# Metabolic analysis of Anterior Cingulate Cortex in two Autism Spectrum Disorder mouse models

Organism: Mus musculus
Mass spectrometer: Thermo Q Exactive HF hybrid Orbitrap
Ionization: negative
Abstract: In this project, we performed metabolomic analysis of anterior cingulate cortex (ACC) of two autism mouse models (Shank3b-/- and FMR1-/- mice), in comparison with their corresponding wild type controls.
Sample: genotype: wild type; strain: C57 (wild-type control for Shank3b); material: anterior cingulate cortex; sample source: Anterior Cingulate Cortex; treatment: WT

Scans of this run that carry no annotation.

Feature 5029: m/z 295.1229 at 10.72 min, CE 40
<pre>
[80.965, 100]
[295.122, 93]
[263.298, 26]
[110.135, 19]
</pre>

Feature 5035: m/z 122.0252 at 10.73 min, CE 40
<pre>
[94.030, 100]
[122.025, 87]
[66.035, 47]
[75.066, 12]
[63.083, 10]
</pre>

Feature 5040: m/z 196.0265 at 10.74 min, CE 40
<pre>
[176.020, 100]
[132.013, 90]
[172.953, 81]
[133.010, 78]
[190.963, 75]
[141.975, 67]
</pre>

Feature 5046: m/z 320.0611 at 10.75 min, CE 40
<pre>
[143.109, 100]
[147.138, 95]
[67.687, 92]
[209.796, 84]
[169.745, 82]
[181.592, 82]
</pre>

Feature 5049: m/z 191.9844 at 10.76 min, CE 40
<pre>
[59.014, 100]
[107.927, 9]
[161.839, 4]
[51.043, 3]
</pre>

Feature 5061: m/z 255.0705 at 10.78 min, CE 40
<pre>
[255.071, 100]
[191.108, 25]
[166.907, 13]
</pre>

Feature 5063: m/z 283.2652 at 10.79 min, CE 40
<pre>
[283.265, 100]
[134.820, 1]
</pre>

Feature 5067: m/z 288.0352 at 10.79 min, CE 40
<pre>
[288.036, 100]
[59.014, 22]
[54.905, 21]
[107.015, 20]
</pre>

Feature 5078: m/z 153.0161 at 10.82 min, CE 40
<pre>
[133.010, 100]
[153.017, 17]
[120.897, 7]
[50.903, 6]
[59.948, 5]
[75.926, 5]
</pre>

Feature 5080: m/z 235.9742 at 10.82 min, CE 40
<pre>
[59.014, 100]
[191.985, 9]
[235.974, 5]
[208.951, 3]
</pre>

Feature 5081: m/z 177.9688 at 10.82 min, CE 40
<pre>
[59.014, 100]
[53.671, 5]
[97.621, 5]
[99.288, 5]
[62.704, 5]
[131.092, 4]
[125.736, 4]
[97.558, 4]
[56.217, 4]
[81.580, 4]
</pre>

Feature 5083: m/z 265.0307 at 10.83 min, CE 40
<pre>
[133.010, 100]
[265.032, 32]
[142.926, 31]
[221.025, 25]
[131.014, 21]
[247.023, 13]
[73.068, 11]
[142.913, 8]
[53.063, 8]
[132.014, 8]
</pre>

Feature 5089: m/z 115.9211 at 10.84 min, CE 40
<pre>
[115.921, 100]
[99.926, 40]
[100.926, 1]
</pre>

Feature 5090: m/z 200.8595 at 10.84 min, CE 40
<pre>
[99.926, 100]
[200.860, 72]
[59.014, 5]
[100.926, 3]
</pre>

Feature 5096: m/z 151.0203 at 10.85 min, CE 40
<pre>
[131.014, 100]
[132.014, 30]
[136.017, 22]
[108.022, 11]
[151.022, 9]
[113.961, 8]
</pre>

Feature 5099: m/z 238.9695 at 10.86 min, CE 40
<pre>
[59.014, 100]
[116.928, 17]
[194.907, 8]
[211.946, 5]
</pre>

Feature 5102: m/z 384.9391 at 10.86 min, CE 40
<pre>
[59.014, 100]
[302.298, 55]
[90.402, 38]
[133.546, 38]
[86.786, 35]
[229.503, 35]
[51.104, 33]
[91.977, 31]
[53.220, 31]
</pre>

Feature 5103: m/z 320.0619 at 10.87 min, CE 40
<pre>
[52.686, 100]
[184.770, 100]
[238.210, 99]
[72.079, 98]
[66.453, 97]
</pre>

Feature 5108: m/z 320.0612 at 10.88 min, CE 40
<pre>
[302.302, 100]
[302.268, 64]
[133.972, 57]
[251.123, 54]
[113.945, 51]
</pre>

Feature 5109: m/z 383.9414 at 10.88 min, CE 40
<pre>
[59.014, 100]
[235.973, 37]
[193.963, 28]
[289.590, 27]
[98.419, 27]
[107.681, 25]
[101.796, 24]
[58.440, 23]
</pre>

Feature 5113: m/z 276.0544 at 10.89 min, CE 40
<pre>
[131.014, 100]
[130.018, 94]
[145.029, 34]
[144.033, 26]
[142.925, 24]
[276.054, 24]
[73.066, 23]
[232.047, 19]
[130.008, 18]
</pre>

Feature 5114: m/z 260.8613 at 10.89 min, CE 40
<pre>
[130.018, 100]
[129.021, 37]
[131.014, 36]
[142.925, 33]
[217.035, 25]
[260.862, 19]
[242.852, 15]
[243.031, 15]
[218.032, 12]
[152.149, 4]
</pre>

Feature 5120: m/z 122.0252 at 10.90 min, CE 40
<pre>
[94.030, 100]
[122.025, 91]
[66.035, 48]
</pre>

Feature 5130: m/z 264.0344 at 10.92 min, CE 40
<pre>
[133.010, 100]
[132.013, 80]
[264.036, 43]
[220.028, 37]
[131.015, 20]
[246.024, 16]
[130.018, 14]
[142.926, 12]
[158.868, 9]
[244.030, 9]
</pre>

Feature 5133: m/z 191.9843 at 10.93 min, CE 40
<pre>
[59.014, 100]
[107.927, 5]
[122.755, 4]
[90.924, 3]
[60.387, 3]
[61.770, 3]
[70.577, 3]
</pre>

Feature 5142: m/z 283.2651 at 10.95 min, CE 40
<pre>
[283.265, 100]
[283.191, 1]
</pre>

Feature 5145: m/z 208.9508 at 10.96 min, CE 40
<pre>
[178.911, 100]
[78.959, 28]
[208.949, 26]
[59.014, 19]
[56.020, 14]
[118.101, 14]
[58.916, 13]
[105.992, 12]
</pre>

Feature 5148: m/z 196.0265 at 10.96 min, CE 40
<pre>
[132.013, 100]
[133.010, 77]
[176.019, 56]
[72.879, 33]
[82.100, 32]
[111.965, 30]
</pre>

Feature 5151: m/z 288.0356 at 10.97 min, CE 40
<pre>
[288.036, 100]
[147.397, 33]
[140.839, 28]
[64.801, 27]
[114.464, 27]
[147.947, 26]
[61.674, 25]
</pre>

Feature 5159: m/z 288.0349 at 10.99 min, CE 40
<pre>
[288.036, 100]
[97.596, 31]
[59.014, 26]
[101.129, 25]
[152.283, 24]
[53.756, 23]
</pre>

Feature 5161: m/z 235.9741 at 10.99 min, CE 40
<pre>
[59.014, 100]
[191.985, 8]
[235.974, 5]
[208.951, 3]
</pre>

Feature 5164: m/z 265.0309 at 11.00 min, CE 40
<pre>
[133.010, 100]
[142.925, 30]
[265.030, 30]
[131.014, 22]
[221.024, 17]
[67.070, 11]
[163.845, 9]
[204.104, 8]
[231.161, 8]
[213.806, 8]
</pre>

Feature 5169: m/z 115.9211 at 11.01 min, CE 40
<pre>
[115.921, 100]
[99.926, 41]
[100.926, 1]
</pre>

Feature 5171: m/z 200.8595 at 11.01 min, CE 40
<pre>
[99.926, 100]
[200.860, 67]
[59.014, 4]
[100.926, 4]
</pre>

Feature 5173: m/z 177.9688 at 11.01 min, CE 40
<pre>
[59.014, 100]
[91.921, 5]
[152.640, 5]
[111.646, 5]
[79.604, 4]
[65.746, 4]
</pre>

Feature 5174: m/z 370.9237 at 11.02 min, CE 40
<pre>
[59.014, 100]
[121.030, 43]
[302.293, 26]
[74.962, 20]
[80.962, 20]
</pre>

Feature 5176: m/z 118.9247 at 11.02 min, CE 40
<pre>
[118.925, 100]
[101.924, 4]
[99.926, 2]
[80.964, 1]
</pre>

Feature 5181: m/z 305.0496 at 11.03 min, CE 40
<pre>
[174.025, 100]
[287.039, 72]
[173.028, 41]
[130.018, 30]
[175.021, 26]
[131.014, 24]
[302.282, 23]
[305.048, 21]
[121.063, 20]
[88.009, 18]
</pre>

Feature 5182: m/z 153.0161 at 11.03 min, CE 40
<pre>
[133.010, 100]
[153.016, 15]
[126.407, 7]
[60.417, 5]
[60.916, 5]
[79.203, 5]
</pre>

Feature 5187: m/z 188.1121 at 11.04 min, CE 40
<pre>
[188.112, 100]
[143.933, 39]
[99.926, 29]
[126.129, 19]
[59.014, 14]
[150.939, 14]
[185.049, 14]
</pre>

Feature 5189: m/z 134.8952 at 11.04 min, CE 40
<pre>
[134.895, 100]
[99.926, 7]
[117.919, 1]
[93.035, 1]
[107.051, 1]
</pre>

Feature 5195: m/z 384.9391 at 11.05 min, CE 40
<pre>
[59.014, 100]
[235.973, 47]
[207.980, 34]
[65.052, 33]
[175.211, 31]
[65.036, 30]
[63.925, 28]
</pre>

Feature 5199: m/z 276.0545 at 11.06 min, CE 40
<pre>
[131.014, 100]
[130.018, 94]
[145.031, 45]
[144.033, 38]
[276.054, 32]
[232.046, 24]
[142.925, 21]
[244.027, 20]
[80.962, 17]
[241.815, 15]
</pre>

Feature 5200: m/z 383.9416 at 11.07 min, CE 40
<pre>
[59.014, 100]
[235.975, 64]
[314.937, 29]
[306.103, 29]
[382.421, 28]
[76.921, 28]
[59.899, 25]
</pre>

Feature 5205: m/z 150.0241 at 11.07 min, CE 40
<pre>
[130.017, 100]
[131.014, 38]
[98.488, 14]
[61.936, 14]
[58.587, 13]
[68.618, 11]
[95.645, 10]
</pre>

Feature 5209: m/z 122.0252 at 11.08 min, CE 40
<pre>
[94.030, 100]
[122.025, 84]
[66.035, 44]
[71.966, 11]
</pre>

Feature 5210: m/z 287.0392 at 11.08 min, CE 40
<pre>
[287.038, 100]
[106.012, 45]
[103.004, 42]
[96.946, 40]
</pre>

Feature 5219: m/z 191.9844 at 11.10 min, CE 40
<pre>
[59.014, 100]
[107.927, 7]
[150.936, 4]
[175.041, 4]
[57.051, 4]
</pre>

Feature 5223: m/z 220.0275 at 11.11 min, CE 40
<pre>
[220.027, 100]
[89.002, 7]
[143.925, 7]
[88.006, 5]
[117.929, 5]
[175.953, 2]
[202.853, 2]
</pre>

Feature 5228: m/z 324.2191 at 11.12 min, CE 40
<pre>
[324.219, 100]
[58.923, 34]
[129.899, 34]
[176.579, 33]
[282.681, 31]
[125.717, 30]
[59.489, 28]
</pre>

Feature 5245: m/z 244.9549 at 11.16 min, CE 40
<pre>
[142.925, 100]
[244.955, 48]
[143.926, 8]
</pre>

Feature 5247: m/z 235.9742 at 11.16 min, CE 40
<pre>
[59.014, 100]
[191.985, 8]
[235.974, 5]
[208.951, 3]
</pre>

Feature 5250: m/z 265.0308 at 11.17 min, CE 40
<pre>
[133.010, 100]
[265.031, 32]
[221.024, 25]
[131.014, 24]
[142.926, 17]
[236.163, 8]
[73.068, 8]
</pre>

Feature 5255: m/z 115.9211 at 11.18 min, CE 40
<pre>
[115.921, 100]
[99.926, 41]
[100.926, 1]
</pre>

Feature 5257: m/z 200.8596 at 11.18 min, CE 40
<pre>
[99.926, 100]
[200.860, 67]
[59.014, 4]
[100.926, 3]
</pre>

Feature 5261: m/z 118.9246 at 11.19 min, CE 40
<pre>
[118.925, 100]
[101.924, 4]
[99.926, 2]
[101.931, 1]
</pre>

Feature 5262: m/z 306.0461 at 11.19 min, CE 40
<pre>
[288.034, 100]
[174.025, 79]
[175.021, 66]
[306.045, 26]
[131.014, 19]
[101.138, 17]
[208.224, 17]
[248.760, 16]
</pre>

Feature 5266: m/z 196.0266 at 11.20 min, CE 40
<pre>
[132.013, 100]
[133.010, 96]
[54.782, 46]
[106.567, 44]
[137.824, 43]
[53.748, 39]
[54.620, 38]
[128.304, 38]
</pre>

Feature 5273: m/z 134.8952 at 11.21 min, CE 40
<pre>
[134.895, 100]
[99.926, 7]
[117.919, 1]
[74.886, 1]
</pre>

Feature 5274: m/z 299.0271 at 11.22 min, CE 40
<pre>
[299.027, 100]
[199.852, 69]
[282.996, 57]
[150.990, 39]
</pre>

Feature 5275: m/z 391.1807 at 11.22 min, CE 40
<pre>
[80.966, 100]
[391.182, 87]
[129.076, 47]
[309.210, 46]
[291.198, 42]
[101.132, 40]
[224.145, 33]
[85.930, 32]
[61.077, 30]
</pre>

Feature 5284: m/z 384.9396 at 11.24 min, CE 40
<pre>
[59.014, 100]
[207.980, 27]
[265.213, 27]
[52.987, 23]
[158.115, 23]
</pre>

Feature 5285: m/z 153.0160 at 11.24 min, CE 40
<pre>
[133.010, 100]
[153.017, 20]
[147.973, 6]
[56.034, 5]
</pre>

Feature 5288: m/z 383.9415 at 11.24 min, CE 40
<pre>
[59.014, 100]
[235.975, 21]
[130.975, 18]
[201.885, 15]
</pre>

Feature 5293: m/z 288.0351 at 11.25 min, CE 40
<pre>
[288.036, 100]
[95.358, 23]
[193.035, 22]
[157.583, 21]
</pre>

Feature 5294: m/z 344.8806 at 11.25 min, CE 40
<pre>
[142.925, 100]
[129.901, 16]
[110.463, 15]
[155.272, 12]
[65.752, 11]
</pre>

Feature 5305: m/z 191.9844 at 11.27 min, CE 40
<pre>
[59.014, 100]
[59.712, 5]
[82.765, 4]
[61.724, 4]
[80.872, 4]
[63.302, 4]
[85.435, 4]
[114.168, 4]
[56.455, 4]
[50.651, 4]
</pre>

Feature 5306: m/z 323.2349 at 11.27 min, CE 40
<pre>
[323.234, 100]
[142.925, 77]
[302.294, 42]
[221.772, 24]
[177.194, 21]
</pre>

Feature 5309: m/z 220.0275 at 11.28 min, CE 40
<pre>
[220.027, 100]
[89.002, 7]
[143.926, 6]
[117.928, 4]
[88.006, 3]
[118.925, 3]
[202.854, 3]
[175.952, 2]
[202.017, 2]
</pre>

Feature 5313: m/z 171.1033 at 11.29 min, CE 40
<pre>
[171.103, 100]
[104.992, 6]
</pre>

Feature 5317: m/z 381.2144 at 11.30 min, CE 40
<pre>
[59.014, 100]
[201.520, 14]
[99.967, 13]
[108.180, 12]
[95.498, 11]
[215.617, 11]
[73.725, 10]
</pre>

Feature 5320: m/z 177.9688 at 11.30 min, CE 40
<pre>
[59.014, 100]
[108.926, 6]
[54.944, 6]
[67.936, 6]
</pre>

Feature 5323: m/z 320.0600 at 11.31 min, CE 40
<pre>
[143.108, 100]
[302.272, 79]
[59.014, 79]
[302.307, 69]
[63.914, 58]
[86.884, 47]
[97.935, 45]
</pre>

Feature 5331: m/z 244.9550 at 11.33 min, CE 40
<pre>
[142.925, 100]
[244.955, 41]
[143.926, 6]
[226.857, 2]
</pre>

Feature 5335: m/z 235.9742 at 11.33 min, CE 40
<pre>
[59.014, 100]
[191.984, 8]
[235.974, 5]
[208.951, 3]
[60.017, 2]
</pre>

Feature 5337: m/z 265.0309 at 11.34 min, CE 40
<pre>
[133.010, 100]
[221.024, 23]
[265.035, 21]
[142.925, 17]
[131.014, 12]
[227.277, 7]
[209.036, 7]
[59.019, 6]
[80.928, 5]
</pre>

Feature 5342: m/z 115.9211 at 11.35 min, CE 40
<pre>
[115.921, 100]
[99.926, 40]
[100.926, 1]
</pre>

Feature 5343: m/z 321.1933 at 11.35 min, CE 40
<pre>
[321.193, 100]
[303.183, 44]
[142.925, 35]
[76.971, 33]
[309.839, 13]
[73.071, 13]
</pre>

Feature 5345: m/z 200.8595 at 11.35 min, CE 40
<pre>
[99.926, 100]
[200.860, 71]
[59.014, 4]
[100.926, 3]
</pre>

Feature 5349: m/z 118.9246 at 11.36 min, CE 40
<pre>
[118.925, 100]
[101.924, 5]
[99.926, 2]
[101.930, 1]
[55.071, 1]
[101.135, 1]
[54.068, 1]
</pre>

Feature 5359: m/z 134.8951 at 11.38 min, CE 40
<pre>
[134.895, 100]
[99.926, 5]
[117.920, 1]
[68.048, 1]
</pre>

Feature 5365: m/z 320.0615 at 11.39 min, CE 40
<pre>
[302.291, 100]
[252.235, 90]
[188.773, 75]
[172.959, 73]
[54.051, 67]
[57.061, 63]
</pre>

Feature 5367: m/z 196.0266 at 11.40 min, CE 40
<pre>
[132.013, 100]
[176.020, 56]
[133.009, 49]
[90.996, 29]
</pre>

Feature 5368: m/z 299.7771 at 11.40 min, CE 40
<pre>
[199.851, 100]
[299.777, 34]
[232.615, 12]
[91.194, 12]
[62.341, 11]
[63.975, 11]
[95.458, 11]
[174.606, 11]
[74.675, 10]
[51.109, 9]
</pre>

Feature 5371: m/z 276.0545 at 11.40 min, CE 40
<pre>
[131.014, 100]
[130.018, 59]
[276.054, 50]
[145.030, 38]
[232.047, 37]
[144.033, 37]
[142.926, 17]
[243.854, 16]
[166.052, 14]
[65.085, 13]
</pre>

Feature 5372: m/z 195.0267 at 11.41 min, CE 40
<pre>
[176.896, 100]
[131.014, 77]
[132.013, 65]
[175.022, 45]
[177.017, 41]
[73.074, 40]
[101.140, 39]
[59.014, 38]
[81.062, 34]
</pre>

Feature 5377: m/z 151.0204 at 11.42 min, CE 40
<pre>
[131.014, 100]
[132.013, 29]
[136.018, 18]
[118.900, 8]
[55.954, 6]
</pre>

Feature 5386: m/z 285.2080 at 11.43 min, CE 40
<pre>
[285.209, 100]
[108.391, 12]
[254.515, 12]
[86.476, 12]
[63.912, 11]
[114.547, 10]
</pre>

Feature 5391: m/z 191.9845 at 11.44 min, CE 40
<pre>
[59.014, 100]
[107.927, 6]
[184.404, 4]
[72.439, 4]
[67.641, 4]
[77.282, 3]
</pre>

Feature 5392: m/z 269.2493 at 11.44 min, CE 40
<pre>
[269.247, 100]
[251.167, 18]
[160.097, 16]
[154.037, 15]
[84.873, 15]
</pre>

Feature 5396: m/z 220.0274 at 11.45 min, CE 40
<pre>
[220.027, 100]
[89.002, 7]
[143.925, 6]
[88.006, 4]
[118.926, 4]
[117.928, 3]
[73.070, 2]
[110.887, 2]
[176.020, 2]
[202.851, 2]
</pre>

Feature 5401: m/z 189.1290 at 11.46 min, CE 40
<pre>
[189.130, 100]
[59.014, 15]
</pre>

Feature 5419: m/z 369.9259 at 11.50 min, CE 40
<pre>
[59.014, 100]
[91.502, 29]
[252.137, 28]
[65.577, 23]
</pre>

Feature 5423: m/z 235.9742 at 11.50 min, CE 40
<pre>
[59.014, 100]
[191.984, 8]
[235.974, 4]
[208.951, 3]
</pre>

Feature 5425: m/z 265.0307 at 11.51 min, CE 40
<pre>
[133.010, 100]
[265.032, 33]
[221.024, 31]
[142.926, 24]
[131.014, 19]
[247.022, 12]
[167.026, 8]
[100.869, 8]
[146.902, 8]
[213.782, 7]
</pre>

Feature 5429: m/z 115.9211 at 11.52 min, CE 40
<pre>
[115.921, 100]
[99.926, 40]
[100.926, 1]
</pre>

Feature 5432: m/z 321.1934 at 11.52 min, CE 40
<pre>
[321.193, 100]
[303.181, 45]
[76.970, 41]
[142.925, 27]
[96.857, 11]
[134.995, 11]
[150.990, 9]
[73.883, 9]
[73.888, 8]
</pre>

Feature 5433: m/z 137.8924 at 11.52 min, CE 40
<pre>
[137.892, 100]
[66.006, 18]
[90.925, 16]
[78.996, 15]
</pre>

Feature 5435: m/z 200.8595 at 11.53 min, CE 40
<pre>
[99.926, 100]
[200.860, 66]
[59.014, 3]
[100.927, 3]
</pre>

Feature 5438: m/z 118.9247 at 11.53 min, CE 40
<pre>
[118.925, 100]
[101.924, 4]
[99.926, 2]
[101.931, 1]
[95.914, 1]
</pre>

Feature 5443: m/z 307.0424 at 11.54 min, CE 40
<pre>
[175.021, 100]
[289.033, 82]
[131.014, 25]
[80.966, 20]
[176.021, 16]
[82.073, 16]
</pre>

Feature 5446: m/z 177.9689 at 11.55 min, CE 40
<pre>
[59.014, 100]
[120.260, 8]
[155.671, 7]
[50.681, 7]
[133.493, 7]
[138.621, 6]
[123.838, 6]
[116.364, 6]
[63.451, 6]
[101.383, 6]
</pre>

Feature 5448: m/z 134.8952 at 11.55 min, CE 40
<pre>
[134.895, 100]
[99.926, 6]
</pre>

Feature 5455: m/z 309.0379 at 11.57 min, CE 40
<pre>
[142.925, 100]
[177.016, 50]
[103.492, 41]
[199.852, 40]
[107.346, 39]
[58.703, 35]
</pre>

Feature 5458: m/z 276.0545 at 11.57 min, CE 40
<pre>
[131.014, 100]
[130.018, 94]
[276.054, 63]
[144.033, 39]
[232.047, 36]
[145.031, 30]
[142.925, 28]
[97.011, 15]
[143.925, 15]
[172.959, 13]
</pre>

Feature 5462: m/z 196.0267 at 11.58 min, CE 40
<pre>
[132.014, 100]
[176.020, 70]
[133.009, 43]
[88.991, 36]
[177.017, 35]
[101.139, 29]
</pre>

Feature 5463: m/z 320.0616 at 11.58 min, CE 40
<pre>
[302.292, 100]
[167.160, 73]
[110.916, 70]
[143.927, 67]
[124.163, 66]
[174.024, 63]
</pre>

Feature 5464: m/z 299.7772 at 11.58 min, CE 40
<pre>
[199.852, 100]
[299.777, 51]
[287.164, 13]
[142.000, 12]
[214.065, 11]
[64.960, 11]
</pre>

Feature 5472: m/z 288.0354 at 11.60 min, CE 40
<pre>
[288.035, 100]
[142.925, 27]
[222.113, 14]
[59.014, 13]
</pre>

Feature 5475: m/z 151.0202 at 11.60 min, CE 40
<pre>
[131.014, 100]
[132.013, 25]
[136.017, 17]
[118.900, 14]
</pre>

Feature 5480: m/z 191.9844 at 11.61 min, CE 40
<pre>
[59.014, 100]
[107.927, 8]
[175.810, 5]
[132.336, 4]
[52.323, 4]
[58.841, 4]
[166.294, 4]
[124.553, 4]
[62.309, 4]
</pre>

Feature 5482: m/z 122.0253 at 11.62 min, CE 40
<pre>
[122.025, 100]
[94.030, 98]
[66.035, 34]
[101.127, 15]
</pre>

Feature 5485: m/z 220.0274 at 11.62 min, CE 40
<pre>
[220.027, 100]
[143.925, 8]
[89.002, 8]
[117.929, 4]
[88.006, 4]
[118.927, 4]
[202.852, 3]
[119.925, 3]
[184.002, 3]
[87.007, 3]
</pre>

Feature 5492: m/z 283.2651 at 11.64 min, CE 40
<pre>
[283.265, 100]
[209.877, 1]
</pre>

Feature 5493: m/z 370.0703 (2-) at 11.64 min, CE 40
<pre>
[121.030, 100]
[178.027, 72]
[59.014, 43]
[326.063, 38]
[302.300, 35]
[193.963, 26]
[184.241, 26]
[190.243, 23]
[500.162, 23]
[625.618, 22]
</pre>

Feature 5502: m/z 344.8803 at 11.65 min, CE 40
<pre>
[142.925, 100]
[344.881, 21]
[302.290, 16]
[207.087, 11]
[288.985, 9]
[60.009, 8]
</pre>

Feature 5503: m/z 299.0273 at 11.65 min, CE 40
<pre>
[199.853, 100]
[299.026, 94]
[282.995, 59]
[158.191, 21]
[59.907, 18]
</pre>

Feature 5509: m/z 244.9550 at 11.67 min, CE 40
<pre>
[142.925, 100]
[244.955, 51]
[143.925, 8]
[80.965, 2]
</pre>
